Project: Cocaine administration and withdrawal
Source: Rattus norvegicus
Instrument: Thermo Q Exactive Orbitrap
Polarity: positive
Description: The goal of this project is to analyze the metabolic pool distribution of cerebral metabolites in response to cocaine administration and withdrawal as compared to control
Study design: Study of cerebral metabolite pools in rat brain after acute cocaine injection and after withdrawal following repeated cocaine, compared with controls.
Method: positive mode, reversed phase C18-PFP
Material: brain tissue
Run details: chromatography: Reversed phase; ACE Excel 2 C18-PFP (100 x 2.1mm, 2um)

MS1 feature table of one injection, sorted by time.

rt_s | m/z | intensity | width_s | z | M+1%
243 | 803.9 | 4.2e4 | 5 | 1 | 67
243 | 933.1 | 3.7e4 | 3 | - | -
243 | 560.4 | 3.6e4 | 2 | 1 | 41
243 | 901.2 | 3.6e4 | 3 | 1 | 61
243 | 816.2 | 3.2e4 | 3 | - | -
243 | 275.2 | 2.8e4 | 4 | - | -
243 | 906.6 | 4.2e4 | 4 | - | -
243 | 952.2 | 3.3e4 | 2 | 1 | 74
244 | 804.3 | 7.1e4 | 4 | - | -
244 | 925.2 | 4.7e4 | 6 | - | -
244 | 916.9 | 3.5e4 | 2 | 1 | 38
244 | 513.2 | 3.4e4 | 6 | - | -
244 | 334.3 | 2.9e4 | 2 | - | -
244 | 956.4 | 2.9e4 | 6 | 1 | 60
244 | 284.2 | 2.7e4 | 3 | - | -
245 | 934.2 | 1.1e5 | 2 | - | -
245 | 591.1 | 7.1e4 | 3 | - | -
245 | 592.2 | 5.2e4 | 2 | 1 | 39
245 | 406.4 | 3.2e4 | 3 | - | -
245 | 380.3 | 3.2e4 | 2 | - | -
245 | 948.6 | 2.8e4 | 3 | - | -
245 | 989.7 | 2.6e4 | 4 | - | -
245 | 405.7 | 1.2e5 | 2 | - | -
245 | 860.6 | 3.1e4 | 3 | - | -
245 | 582.4 | 3.0e4 | 2 | - | -
246 | 241.2 | 3.1e4 | 3 | - | -
246 | 363.1 | 2.9e4 | 2 | - | -
246 | 290.1 | 2.7e4 | 3 | - | -
246 | 300.1 | 4.1e4 | 3 | - | -
246 | 415.9 | 3.0e4 | 4 | - | -
246 | 362.2 | 2.9e4 | 3 | - | -
247 | 129.2 | 7.0e4 | 3 | - | -
247 | 994.2 | 5.4e4 | 3 | - | -
247 | 612.8 | 5.3e4 | 2 | 1 | 53
247 | 409.1 | 3.9e4 | 2 | - | -
247 | 403.2 | 3.1e4 | 3 | - | -
247 | 604.5 | 2.6e4 | 3 | - | -
247 | 170.2 | 5.5e4 | 3 | - | -
247 | 994.7 | 5.0e4 | 4 | 1 | 83
247 | 156.1 | 4.2e4 | 3 | - | -
